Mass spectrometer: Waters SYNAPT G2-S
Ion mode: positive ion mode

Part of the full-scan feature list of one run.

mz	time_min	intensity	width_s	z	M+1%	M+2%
441.321	9.24	6.3e2	5	-	-	-
256.263	9.24	5.1e2	4	-	-	-
579.291	9.24	5.0e2	21	-	-	-
357.214	9.24	4.5e2	9	-	-	-
400.414	9.24	3.5e2	4	-	-	-
672.525	9.26	3.8e3	4	1	38	-
700.520	9.26	2.7e3	8	1	25	18
683.509	9.26	2.6e3	3	-	-	-
656.493	9.26	2.6e3	9	1	34	16
846.653	9.26	1.1e3	4	-	-	-
701.519	9.26	1.0e3	5	-	-	-
565.385	9.26	7.5e2	28	-	-	-
717.566	9.26	5.3e2	12	-	-	-
946.665	9.26	5.0e2	8	-	-	-
589.366	9.26	5.0e2	9	-	-	-
489.283	9.26	4.7e2	18	-	-	-
759.571	9.26	4.6e2	21	-	-	-
355.152	9.26	4.4e2	10	-	-	-
578.440	9.26	3.9e2	7	-	-	-
841.574	9.26	3.3e2	15	-	-	-
495.356	9.26	3.2e2	9	-	-	-
628.498	9.27	4.7e3	5	-	-	-
814.587	9.27	4.6e3	6	1	41	16
858.615	9.27	2.3e3	6	1	49	15
612.467	9.27	1.9e3	8	-	-	-
283.263	9.27	1.3e3	5	-	-	-
902.643	9.27	1.2e3	6	1	45	-
529.372	9.27	1.1e3	4	-	-	-
573.397	9.27	1.1e3	4	-	-	-
250.178	9.27	9.1e2	8	-	-	-
821.653	9.27	8.9e2	26	1	36	-
791.490	9.27	7.2e2	7	-	-	-
568.440	9.27	7.1e2	8	-	-	-
677.420	9.27	5.8e2	7	-	-	-
552.420	9.27	5.1e2	5	-	-	-
640.493	9.27	4.6e2	7	-	-	-
601.439	9.27	4.3e2	7	-	-	-
173.132	9.27	3.5e2	6	-	-	-
455.336	9.27	3.2e2	8	-	-	-
187.127	9.27	3.1e2	9	-	-	-
770.562	9.29	5.8e3	8	1	52	17
584.473	9.29	5.6e3	4	1	27	-
595.439	9.29	8.9e2	5	-	-	-
551.415	9.29	8.5e2	5	-	-	-
732.508	9.29	8.0e2	36	-	-	-
633.397	9.29	7.4e2	7	-	-	-
645.466	9.29	5.7e2	7	-	-	-
522.380	9.29	5.1e2	10	-	-	-
266.172	9.29	4.5e2	7	-	-	-
636.473	9.29	4.3e2	7	-	-	-
570.460	9.29	4.3e2	7	-	-	-
704.439	9.29	4.1e2	8	1	60	-
835.516	9.29	3.9e2	7	1	67	-
775.516	9.29	3.8e2	10	-	-	-
753.536	9.29	3.8e2	6	-	-	-
859.608	9.29	3.7e2	16	-	-	-
215.126	9.29	3.6e2	32	-	-	-
661.450	9.29	3.3e2	13	-	-	-
726.536	9.31	7.6e3	7	1	43	11
496.420	9.31	6.0e3	4	-	-	-
540.447	9.31	4.4e3	3	-	-	-
479.394	9.31	2.0e3	6	-	-	-
511.361	9.31	1.1e3	6	-	-	-
747.464	9.31	9.1e2	9	1	60	-
908.696	9.31	6.6e2	8	-	-	-
550.338	9.31	3.9e2	11	-	-	-
754.532	9.31	3.6e2	11	-	-	-
638.484	9.33	6.6e3	8	1	38	11
435.368	9.33	4.2e3	3	-	-	-
555.386	9.33	3.7e3	4	1	23	-
452.394	9.33	3.6e3	4	-	-	-
325.271	9.33	3.2e3	4	-	-	-
594.457	9.33	3.0e3	7	1	38	-
309.279	9.33	2.8e3	8	1	30	-
659.413	9.33	2.2e3	6	1	34	16
703.440	9.33	1.7e3	6	1	27	14
151.097	9.33	1.7e3	4	-	-	-
571.360	9.33	1.6e3	4	1	33	-
385.271	9.33	1.6e3	6	-	-	-
665.485	9.33	1.4e3	5	1	36	-
747.469	9.33	1.1e3	10	1	50	-
550.431	9.33	1.1e3	5	-	-	-
533.404	9.33	9.8e2	8	1	43	-
133.086	9.33	9.8e2	4	-	-	-
195.123	9.33	8.9e2	4	-	-	-
687.458	9.33	7.6e2	7	-	-	-
709.509	9.33	6.2e2	7	1	51	-
171.149	9.33	5.7e2	34	-	-	-
750.606	9.33	5.5e2	10	1	47	-
731.492	9.33	4.7e2	8	-	-	-
399.179	9.33	4.2e2	8	-	-	-
368.425	9.34	6.6e3	5	1	26	-
599.412	9.34	3.1e3	5	-	-	-
577.430	9.34	2.7e3	5	1	49	-
621.457	9.34	2.2e3	6	1	34	-
615.386	9.34	2.2e3	5	1	40	14
643.439	9.34	1.7e3	7	-	-	-
425.410	9.34	1.4e3	6	1	27	-
473.307	9.34	8.2e2	7	-	-	-
794.635	9.34	7.4e2	13	1	50	-
